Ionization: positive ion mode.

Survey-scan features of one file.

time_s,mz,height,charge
260,236.177,5.7e2,-
260,235.552,1.6e2,-
268,160.074,3.0e2,1
268,237.067,2.2e2,-
268,399.116,1.9e2,1
273,207.137,1.8e2,-
277,579.164,1.4e3,1
277,433.106,8.6e2,1
283,158.960,2.0e2,-
288,441.131,1.7e2,-
293,1075.159,8.2e2,1
293,735.080,6.2e2,1
293,225.074,2.0e2,-
293,703.138,1.9e2,1
294,340.072,7.0e2,-
294,208.070,5.4e2,-
294,1045.198,4.1e2,1
294,1415.238,4.1e2,1
294,341.081,3.9e2,1
294,323.071,3.1e2,-
294,1074.154,3.1e2,-
294,207.413,2.9e2,-
294,207.477,2.0e2,-
294,681.159,1.5e2,1
294,1385.269,1.4e2,-
294,207.048,1.6e3,-
294,647.117,1.3e3,1
294,698.188,4.3e2,1
294,175.036,2.5e2,1
295,325.052,2.3e2,-
295,392.038,1.5e2,-
298,207.054,1.3e3,-
298,358.107,5.7e2,1
298,379.038,1.4e2,-
299,705.118,2.8e2,-
299,734.073,2.5e2,-
299,436.021,1.8e2,-
299,435.020,3.1e2,-
300,395.001,2.6e2,-
312,437.055,1.7e2,1
313,222.095,3.2e2,1
314,384.146,1.6e2,-
314,437.059,1.5e2,1
325,575.169,1.1e3,1
344,369.113,2.5e2,1
354,875.276,2.0e2,1
354,236.108,1.0e3,1
354,398.161,7.1e2,1
354,218.102,1.5e2,1
355,451.071,4.3e2,1
355,532.039,2.6e2,1
355,138.126,2.2e2,1
355,422.119,1.5e2,1
355,218.101,1.5e2,1
356,202.123,1.6e2,-
465,158.960,2.6e2,-
534,105.068,2.1e2,1
534,404.202,2.9e2,1
534,790.369,1.8e2,-
535,387.171,1.5e3,1
538,418.216,2.7e2,-
739,484.378,1.4e2,1
882,184.984,1.5e2,-
899,282.273,6.6e2,1
906,182.960,1.5e2,-
909,143.960,1.6e2,-
909,621.262,1.9e2,-
912,111.014,9.1e2,-
916,440.359,1.7e2,-
918,139.987,3.1e2,-
918,112.014,5.3e2,-
918,100.507,2.8e2,-
918,111.520,1.9e2,-
921,522.492,1.7e2,-
922,141.982,1.5e2,-
923,184.984,2.5e2,1
925,614.499,1.5e2,-
927,454.388,1.5e2,-
928,548.506,1.5e2,-
928,526.421,1.4e2,-
929,496.466,1.8e2,-
929,482.430,1.8e2,-
932,536.515,1.5e2,-
932,508.477,1.6e2,-
934,524.509,1.6e2,-
934,494.461,1.5e2,-
935,528.414,1.6e2,-
936,454.385,1.4e2,-
938,534.492,1.6e2,-
939,548.502,1.8e2,-
939,538.520,1.8e2,-
941,440.358,1.6e2,-
942,338.337,1.5e2,-
943,496.470,1.6e2,-
943,552.539,1.6e2,-
944,566.552,1.5e2,-
944,572.466,1.8e2,-
945,454.384,1.6e2,-
945,606.582,1.6e2,1
946,548.507,1.7e2,-
